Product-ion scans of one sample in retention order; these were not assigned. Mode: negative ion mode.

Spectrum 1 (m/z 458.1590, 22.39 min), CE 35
180.0280; 2427
192.8364; 2242
212.8511; 1392
271.0407; 1324
343.7939; 2927
367.0932; 2642
369.1355; 3103
370.0757; 3242
394.8681; 1559
440.2599; 10000

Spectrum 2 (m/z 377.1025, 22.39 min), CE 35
191.1260; 787
339.2601; 10000
341.2004; 3018

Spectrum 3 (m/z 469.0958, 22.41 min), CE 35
339.2052; 2183
385.0992; 10000
422.9042; 8916

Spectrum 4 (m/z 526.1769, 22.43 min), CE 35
179.2245; 1000
186.8266; 2627
304.2734; 1393
339.2281; 1509
394.1796; 2549
395.1157; 3625
423.3270; 1453
435.3390; 3438
467.1795; 8120
483.0808; 10000

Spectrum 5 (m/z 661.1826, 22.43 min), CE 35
453.4044; 964
471.2545; 6875
507.5629; 481
513.1789; 2333
567.3821; 1335
585.2812; 4060
601.2597; 1595
619.2549; 1028
629.3322; 10000
643.3753; 1230

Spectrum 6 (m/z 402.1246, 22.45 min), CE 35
128.0420; 3911
161.1742; 10000
253.7426; 2413
301.1094; 5781
313.8352; 3618
356.1489; 6499
358.0217; 9126
384.1872; 8018

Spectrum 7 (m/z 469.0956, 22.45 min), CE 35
339.1217; 1696
385.0378; 10000
422.9354; 9697
451.3669; 407

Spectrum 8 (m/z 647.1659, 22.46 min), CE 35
411.1418; 662
439.2212; 1099
471.3550; 10000
481.2571; 989
499.2430; 1378
553.2932; 817
571.2427; 1631
587.1313; 2712
605.3046; 1711
629.3242; 5181

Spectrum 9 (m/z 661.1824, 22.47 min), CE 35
453.2379; 672
471.2270; 8354
513.2955; 1742
567.1626; 1008
585.2180; 4041
601.2170; 978
611.3172; 722
619.4041; 714
629.3505; 10000
643.2384; 2644

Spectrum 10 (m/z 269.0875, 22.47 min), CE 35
176.9982; 456
185.1741; 568
201.0880; 428
223.0965; 10000
225.0405; 1503
250.9540; 760

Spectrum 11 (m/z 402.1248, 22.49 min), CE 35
221.9996; 1753
255.2627; 2842
269.1932; 2915
296.9849; 3955
314.0878; 1649
339.0858; 1923
354.9176; 1724
356.1029; 10000
370.6713; 3357
384.3086; 4426

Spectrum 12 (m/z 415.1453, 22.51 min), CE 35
339.2484; 1750
369.2418; 10000

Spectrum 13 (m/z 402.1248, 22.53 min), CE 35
287.1509; 2495
303.8925; 1218
311.0763; 3564
313.8478; 1292
340.7326; 1501
355.2067; 1719
356.2229; 10000
357.7906; 2285
372.0655; 4062
383.4488; 8970

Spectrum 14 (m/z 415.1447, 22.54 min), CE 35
339.1737; 1807
369.2060; 10000

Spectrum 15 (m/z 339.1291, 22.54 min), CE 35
160.9827; 878
161.9931; 330
207.0355; 10000
208.0404; 5391

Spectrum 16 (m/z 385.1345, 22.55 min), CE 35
339.2007; 403
341.1002; 10000

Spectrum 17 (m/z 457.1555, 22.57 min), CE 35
339.3478; 2201
341.0655; 4456
369.0221; 2218
375.2955; 1477
387.3332; 2062
395.2573; 2473
413.2666; 10000
423.4252; 1492
440.7043; 1628
442.3919; 1692

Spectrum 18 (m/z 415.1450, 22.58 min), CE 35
339.1893; 1776
369.2337; 10000

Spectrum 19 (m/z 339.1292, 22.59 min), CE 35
160.9322; 773
207.0846; 10000
208.1490; 4402

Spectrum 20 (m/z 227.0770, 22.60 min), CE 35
181.0802; 10000

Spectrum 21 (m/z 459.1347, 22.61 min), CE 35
327.1072; 3516
359.2723; 2937
369.1968; 10000
370.8594; 1909
391.0667; 2338
395.0831; 2817
413.3144; 3738
414.8449; 5898
423.4769; 1183
441.1498; 5732

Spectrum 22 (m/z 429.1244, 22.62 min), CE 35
156.8317; 634
221.1478; 371
310.7551; 316
339.1448; 5386
341.1733; 486
383.2316; 10000
411.2183; 346

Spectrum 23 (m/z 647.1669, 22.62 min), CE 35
439.2188; 794
471.2523; 10000
481.2928; 989
499.3490; 1565
553.2516; 687
571.3740; 1990
585.2927; 685
587.3982; 2394
605.3520; 2866
629.2576; 5376

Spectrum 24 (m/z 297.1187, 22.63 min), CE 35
251.0895; 10000
253.0953; 406

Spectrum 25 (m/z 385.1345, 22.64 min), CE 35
339.1638; 10000

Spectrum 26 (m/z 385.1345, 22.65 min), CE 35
224.9951; 339
339.1794; 787
340.3445; 2930
341.1893; 10000

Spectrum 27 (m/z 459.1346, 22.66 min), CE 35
251.1050; 6055
279.2299; 3223
300.2825; 2659
306.3787; 3496
341.2654; 3418
369.3085; 7505
375.2093; 10000
376.7359; 2292
413.2626; 7544
423.2708; 2930

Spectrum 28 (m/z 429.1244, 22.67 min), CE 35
296.9399; 739
299.0727; 394
311.1195; 755
339.1666; 3940
341.2211; 698
383.1620; 10000
411.4276; 712

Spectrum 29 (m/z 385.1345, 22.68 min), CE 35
339.1546; 10000

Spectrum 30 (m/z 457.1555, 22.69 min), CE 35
147.1422; 2803
295.1767; 3809
339.3712; 3313
341.3386; 3489
358.7163; 2306
372.9174; 2568
381.2232; 2676
394.2507; 1945
411.1954; 10000
440.1797; 2703

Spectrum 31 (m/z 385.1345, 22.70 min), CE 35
153.1118; 436
225.0559; 497
339.3052; 526
341.0670; 10000

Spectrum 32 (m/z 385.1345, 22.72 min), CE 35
339.1386; 10000

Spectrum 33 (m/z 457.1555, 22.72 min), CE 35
238.1577; 6338
313.2717; 3137
339.1917; 10000
343.3571; 7295
367.3827; 5293
369.3956; 8657
383.4533; 4668
411.3534; 6426
415.0621; 4583
439.3555; 7280

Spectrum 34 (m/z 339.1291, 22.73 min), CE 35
161.0338; 644
207.0338; 10000

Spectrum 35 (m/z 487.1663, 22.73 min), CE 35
232.9191; 572
339.0419; 3066
384.2531; 1010
387.1044; 1525
388.9892; 559
399.2497; 585
412.7665; 567
441.1449; 1567
468.9662; 10000
477.5669; 1245

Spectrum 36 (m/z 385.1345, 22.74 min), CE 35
153.0478; 334
225.1098; 354
340.1487; 608
341.2788; 10000

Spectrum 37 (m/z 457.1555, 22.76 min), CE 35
234.2589; 2847
288.0253; 7930
305.3452; 2478
310.0743; 5669
322.8822; 7329
339.2008; 8931
341.9506; 2979
367.1027; 6328
385.1745; 3269
411.0383; 10000

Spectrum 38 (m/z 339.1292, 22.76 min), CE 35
161.0652; 831
207.0570; 10000

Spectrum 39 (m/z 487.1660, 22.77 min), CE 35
147.0597; 4373
265.2487; 5483
327.3430; 2440
331.1883; 2346
339.1523; 10000
350.0776; 4963
396.8079; 4426
443.2248; 2257
451.3497; 2427
469.0709; 8779

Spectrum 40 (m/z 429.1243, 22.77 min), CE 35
175.0192; 396
272.9848; 533
297.0905; 318
311.1082; 630
339.1258; 5039
383.2717; 10000
385.3082; 703

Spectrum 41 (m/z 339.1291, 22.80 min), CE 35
160.9629; 695
207.0953; 10000

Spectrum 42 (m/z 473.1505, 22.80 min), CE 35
273.0803; 1359
339.2943; 1688
369.1756; 975
376.1324; 2462
379.9705; 1987
410.1537; 1007
426.8366; 10000
428.9720; 3325
453.2607; 3977
454.8659; 8188

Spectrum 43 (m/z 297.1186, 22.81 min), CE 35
251.0612; 10000

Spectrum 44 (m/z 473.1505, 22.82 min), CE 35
134.0693; 832
272.2387; 943
353.0222; 1387
355.8333; 1384
384.2000; 877
386.3500; 1299
428.1015; 10000
437.9701; 1903
453.3461; 2477
456.1106; 2500

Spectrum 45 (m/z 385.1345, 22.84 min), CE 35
339.3356; 1005
340.2177; 10000

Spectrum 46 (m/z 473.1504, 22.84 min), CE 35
306.1384; 2571
307.2730; 2825
383.1627; 2747
389.3025; 1771
427.1548; 9580
428.9696; 2520
437.1210; 2329
443.2198; 6602
453.2610; 9019
455.0425; 10000

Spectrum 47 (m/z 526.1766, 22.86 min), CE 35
378.1381; 424
382.4059; 452
394.0990; 10000
395.2086; 813
418.1551; 604
428.0024; 854
436.0479; 445
437.3535; 519
480.3913; 1176
482.1998; 6909

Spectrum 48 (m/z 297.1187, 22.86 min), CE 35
251.0863; 10000
253.0485; 528

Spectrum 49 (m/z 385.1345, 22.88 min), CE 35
339.2581; 1080
340.1766; 10000

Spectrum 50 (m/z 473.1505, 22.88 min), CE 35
132.9809; 1272
230.0924; 1444
342.3766; 1667
387.1593; 2136
389.2778; 2377
426.1538; 1271
426.8947; 5273
429.2947; 1779
454.8692; 10000
455.5187; 6143

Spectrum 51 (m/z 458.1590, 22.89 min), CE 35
180.2192; 3806
201.0185; 3174
268.2719; 2690
295.9857; 3274
325.0053; 10000
340.3690; 5220
411.9893; 8281
414.3341; 4707
422.2255; 8125
440.0504; 8394

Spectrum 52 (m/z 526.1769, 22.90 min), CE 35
364.8333; 507
394.0863; 5254
480.4783; 762
482.1713; 10000
508.3839; 366

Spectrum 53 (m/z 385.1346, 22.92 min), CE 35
339.1140; 977
340.1940; 10000

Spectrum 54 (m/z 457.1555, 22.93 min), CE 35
148.9666; 10000
169.1437; 2192
234.2005; 2151
290.1595; 2759
342.2325; 2766
357.4053; 2062
369.1536; 2507
422.2102; 3232
423.4840; 2050
439.8948; 2313

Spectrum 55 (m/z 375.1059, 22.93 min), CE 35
339.2606; 10000

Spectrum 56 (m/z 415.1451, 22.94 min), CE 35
369.3749; 1259
370.2942; 10000

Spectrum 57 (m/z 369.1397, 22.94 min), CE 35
112.9531; 489
143.0778; 334
159.0909; 564
160.9539; 3911
179.0868; 343
207.1057; 10000
323.0631; 2045

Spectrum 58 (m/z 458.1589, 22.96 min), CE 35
326.2336; 4131
328.0202; 4963
333.2650; 5532
345.8881; 4148
351.0036; 4407
357.4130; 4153
412.3043; 10000
413.2920; 7295
423.1407; 3218
424.1650; 5039

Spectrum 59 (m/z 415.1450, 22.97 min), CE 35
369.2101; 1328
370.2351; 10000

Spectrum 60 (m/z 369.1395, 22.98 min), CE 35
112.9058; 464
143.0427; 348
158.9277; 511
161.0517; 3232
207.0672; 10000
323.1053; 809

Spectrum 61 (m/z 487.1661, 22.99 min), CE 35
359.3339; 4421
392.2113; 3044
400.3118; 3494
414.0553; 4031
430.2022; 7969
452.2303; 8438
457.7906; 6226
468.2134; 4836
469.3174; 10000
470.4232; 7534

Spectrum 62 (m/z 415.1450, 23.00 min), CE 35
369.2101; 1207
370.2903; 10000

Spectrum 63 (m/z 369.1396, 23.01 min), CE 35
112.9508; 644
158.9456; 349
161.0506; 4106
207.0911; 10000
323.2404; 974

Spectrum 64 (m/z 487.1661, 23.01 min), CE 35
148.0795; 4409
307.2886; 2864
356.0528; 2603
396.1798; 3767
425.3077; 4712
441.4211; 2969
443.2071; 3918
455.3296; 3501
469.4959; 10000
470.3636; 3884

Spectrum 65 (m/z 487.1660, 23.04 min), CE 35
298.0107; 5879
331.9083; 4668
359.0760; 8057
390.0858; 4160
411.2052; 10000
413.9753; 5200
428.0071; 3381
468.3204; 2430
469.3071; 2310
470.1684; 9551

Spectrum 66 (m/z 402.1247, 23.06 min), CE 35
219.9356; 1107
227.2039; 1238
234.1276; 1608
247.0447; 1218
297.9259; 4534
313.9399; 969
356.0722; 10000
357.2403; 2184
383.3416; 2905
384.3726; 2683

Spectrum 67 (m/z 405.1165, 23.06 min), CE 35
359.0956; 585
367.1701; 903
369.2819; 10000
384.7850; 423

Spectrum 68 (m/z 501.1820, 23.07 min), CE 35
232.9934; 2729
339.1221; 4954
340.0190; 2045
369.0607; 2993
383.3016; 10000
455.3754; 8853
457.2406; 2446
479.3869; 2054
481.3187; 2227
483.2076; 5146

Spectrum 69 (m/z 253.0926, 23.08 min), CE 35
207.0354; 10000
209.0755; 339
235.1919; 427

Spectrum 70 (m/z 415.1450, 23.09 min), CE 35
369.1857; 10000

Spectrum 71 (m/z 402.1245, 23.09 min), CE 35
206.0786; 969
255.2419; 1497
272.3210; 1493
304.2416; 2213
340.0341; 1782
356.0144; 10000
358.2607; 5659
366.1672; 836
383.3143; 1171
384.1272; 1261

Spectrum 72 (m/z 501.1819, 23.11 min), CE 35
207.1709; 2878
339.2913; 8853
369.2427; 1636
383.2220; 8560
399.9924; 2101
417.1978; 2438
427.0257; 1405
455.0826; 10000
481.3354; 1741
483.3177; 2839

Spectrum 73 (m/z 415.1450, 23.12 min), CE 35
369.1755; 10000

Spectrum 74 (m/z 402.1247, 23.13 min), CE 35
130.8858; 2385
284.1937; 3052
285.1041; 2864
303.9705; 1643
315.0395; 3369
354.9228; 4062
356.0383; 10000
358.2822; 3430
368.2466; 2856
384.3728; 3313

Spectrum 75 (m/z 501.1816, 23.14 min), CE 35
161.1210; 916
308.0602; 1144
339.2539; 7358
369.2057; 1035
383.1456; 10000
395.4059; 1018
401.2534; 1044
455.3474; 3345
481.1111; 2520
483.1827; 1978

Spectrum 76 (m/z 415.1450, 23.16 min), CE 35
369.2075; 10000

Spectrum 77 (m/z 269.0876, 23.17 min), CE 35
86.9505; 315
223.0721; 10000
225.1228; 570
251.1593; 424

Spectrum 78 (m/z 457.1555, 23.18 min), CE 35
221.2164; 582
305.9574; 443
328.0122; 370
369.4411; 668
375.3202; 977
413.2361; 10000
414.4170; 335
440.4940; 917
441.3370; 938

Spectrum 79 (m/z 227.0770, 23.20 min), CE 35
181.0755; 10000

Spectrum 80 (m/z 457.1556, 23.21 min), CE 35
179.1770; 556
275.2398; 330
281.1999; 1215
341.1952; 422
367.3489; 535
375.2758; 344
387.0019; 338
413.2395; 10000

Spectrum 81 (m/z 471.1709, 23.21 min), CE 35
219.0927; 2734
256.9965; 318
291.1509; 349
339.3587; 453
341.0030; 2264
345.3093; 311
382.1672; 730
387.0406; 2947
425.0540; 10000
433.2103; 329

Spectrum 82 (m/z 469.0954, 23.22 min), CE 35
202.7883; 822
339.3255; 2729
354.7830; 603
384.4684; 1567
385.1184; 7061
409.2182; 1166
422.4550; 3728
423.1122; 10000
425.1674; 1619
451.3084; 1274

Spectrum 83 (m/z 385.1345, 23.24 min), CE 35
339.1713; 10000

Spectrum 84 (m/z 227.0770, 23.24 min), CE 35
181.0048; 10000

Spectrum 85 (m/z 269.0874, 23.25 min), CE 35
223.0758; 10000
225.1404; 798

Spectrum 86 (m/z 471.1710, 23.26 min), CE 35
219.1209; 1106
257.0923; 794
339.1007; 6558
341.0669; 3047
341.7540; 773
385.4582; 966
387.1197; 4238
406.9832; 608
425.0149; 10000
453.0763; 833

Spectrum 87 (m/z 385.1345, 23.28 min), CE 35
339.1581; 10000

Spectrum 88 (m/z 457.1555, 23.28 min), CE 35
265.9582; 2368
322.8948; 2098
326.8249; 2524
339.0860; 5942
369.2421; 3047
394.1986; 3066
397.2089; 3250
411.2610; 10000
413.3188; 5400
414.0167; 4780

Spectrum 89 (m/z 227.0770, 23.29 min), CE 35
181.0857; 10000

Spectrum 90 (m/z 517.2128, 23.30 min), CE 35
177.1375; 1619
265.1219; 5674
349.1580; 1520
386.2010; 1660
389.2324; 2373
432.0560; 1520
433.3339; 1324
471.2095; 2852
473.3084; 2003
499.1425; 10000

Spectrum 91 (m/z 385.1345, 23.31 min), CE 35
339.1464; 10000

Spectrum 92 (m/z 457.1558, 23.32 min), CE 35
287.8955; 6558
295.1747; 3425
339.3175; 3760
349.1040; 1256
358.8732; 1281
398.9506; 944
411.2142; 10000
413.1747; 1287
422.9087; 828
438.9944; 1223

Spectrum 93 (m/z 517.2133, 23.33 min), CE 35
264.9133; 6455
328.2353; 4741
396.1215; 10000
417.1359; 3901
455.1094; 3506
459.3370; 8477
471.4099; 3779
473.5661; 2854
498.2146; 3694
499.3931; 5610

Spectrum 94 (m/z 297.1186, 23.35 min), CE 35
251.0591; 10000

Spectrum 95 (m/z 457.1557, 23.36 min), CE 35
202.8897; 1956
221.1008; 2263
229.1601; 2517
288.1512; 10000
369.3282; 3916
380.9199; 2249
394.0222; 2681
411.2146; 9048
421.3898; 3828
439.2359; 2301

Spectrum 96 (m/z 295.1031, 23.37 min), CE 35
86.9188; 658
88.8749; 729
132.9848; 1071
143.0826; 551
178.9523; 10000
181.0788; 1605
224.9282; 5713
248.9693; 1471
250.9921; 3572
277.0381; 1075

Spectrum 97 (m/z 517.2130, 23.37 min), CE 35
176.9490; 10000
265.2319; 4727
341.2434; 3057
379.0715; 2834
432.9565; 4248
456.6620; 4360
461.0344; 3071
470.9521; 7627
473.2031; 4692
482.2123; 4534

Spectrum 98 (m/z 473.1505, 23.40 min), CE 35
307.8649; 1440
323.1707; 955
340.2265; 1377
341.2888; 1759
383.4039; 950
405.3929; 1765
426.1160; 1405
427.1682; 10000
454.3720; 1299
455.2694; 1777

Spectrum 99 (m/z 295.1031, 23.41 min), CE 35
100.9393; 509
143.0169; 684
160.9249; 1262
178.9396; 10000
181.0785; 1192
224.9299; 6147
237.2562; 491
249.0519; 1254
251.1965; 1737
259.2005; 536

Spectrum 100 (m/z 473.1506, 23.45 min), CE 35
341.2146; 7310
372.8208; 2749
383.4430; 2947
389.2932; 3745
396.8643; 2888
409.1843; 2025
418.4375; 2185
427.2725; 10000
453.2278; 3621
455.3239; 8569

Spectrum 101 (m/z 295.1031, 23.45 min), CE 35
88.9689; 1188
100.9609; 611
113.0552; 795
119.0145; 603
133.0788; 434
179.0079; 10000
181.1329; 1426
224.9520; 5024
249.1385; 1162
251.0302; 3259

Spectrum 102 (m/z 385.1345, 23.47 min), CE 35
339.1476; 700
340.2643; 10000

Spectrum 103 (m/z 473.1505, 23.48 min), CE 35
341.2495; 3113
366.9679; 1355
369.3777; 1764
383.0435; 2642
389.0379; 1448
408.9976; 3708
427.2680; 10000
429.0981; 2300
454.8350; 2422
456.1720; 1604

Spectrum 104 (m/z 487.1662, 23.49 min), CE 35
147.0965; 6055
256.1037; 3145
271.9557; 3809
341.2445; 3542
383.1945; 10000
386.2039; 4824
415.1765; 4863
440.9997; 5801
451.1351; 4370
468.2364; 3650

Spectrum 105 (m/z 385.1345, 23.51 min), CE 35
339.4113; 1785
340.2284; 10000

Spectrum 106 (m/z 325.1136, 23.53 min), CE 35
98.9068; 421
125.0477; 356
142.9480; 421
161.0626; 521
163.0520; 1786
181.0223; 10000
223.0038; 2935
263.1215; 363
279.1223; 463
281.1138; 637

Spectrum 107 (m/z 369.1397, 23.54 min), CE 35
112.9823; 679
158.9763; 465
161.0210; 2546
207.1364; 10000
323.0809; 530

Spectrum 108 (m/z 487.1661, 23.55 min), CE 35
146.9323; 3230
307.1537; 3616
367.1994; 2583
369.1208; 3049
396.2589; 3511
411.1783; 2690
440.3751; 10000
441.2061; 5869
443.2003; 3145
469.2509; 3044

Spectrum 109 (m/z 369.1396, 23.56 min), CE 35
112.9954; 749
142.9203; 399
158.9328; 456
161.0454; 3440
207.1132; 10000
323.2031; 396

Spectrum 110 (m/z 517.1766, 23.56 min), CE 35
147.0281; 4583
269.1495; 2527
355.0120; 10000
369.2355; 6357
399.3926; 2781
445.0978; 4075
471.0535; 4302
473.3318; 4480
497.1053; 3840
499.3062; 3127

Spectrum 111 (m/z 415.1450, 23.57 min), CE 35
306.1593; 399
370.2170; 10000

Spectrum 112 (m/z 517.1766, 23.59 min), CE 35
158.9292; 4534
220.9740; 1843
280.1020; 1061
294.9716; 1731
341.1221; 835
369.3351; 1766
458.2630; 1292
473.4114; 4680
499.1895; 10000

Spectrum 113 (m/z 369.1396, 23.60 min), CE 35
113.0194; 586
142.9095; 372
158.9699; 381
160.9247; 3184
207.1391; 10000

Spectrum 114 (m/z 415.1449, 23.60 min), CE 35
370.1604; 10000

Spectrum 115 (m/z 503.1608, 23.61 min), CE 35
270.7633; 1438
340.2507; 2140
384.1514; 1882
387.2714; 1896
414.2807; 1694
457.1277; 5737
458.4088; 2625
459.2175; 3826
483.1707; 2532
484.8525; 10000

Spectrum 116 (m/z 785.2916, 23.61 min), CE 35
415.2066; 10000
475.2354; 4014
517.2581; 2009
621.2292; 4004
713.1641; 6509
742.5041; 1967
765.3842; 5918

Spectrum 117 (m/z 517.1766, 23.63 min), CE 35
147.0641; 1095
228.9294; 596
341.0673; 1549
369.4422; 10000
383.0386; 3750
387.1874; 685
472.9726; 3728
485.0252; 641
497.3278; 5674
499.2503; 6357

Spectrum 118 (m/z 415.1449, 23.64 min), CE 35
369.1913; 1416
370.2027; 10000

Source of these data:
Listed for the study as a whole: Petroselinum crispum, blank sample
MS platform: LTQ-FT (Thermo Fisher Scientific)
Sample: tissue: shoot; cultivar: Paramount; organism: Petroselinum crispum
Title: LC-MS analysis of parsley
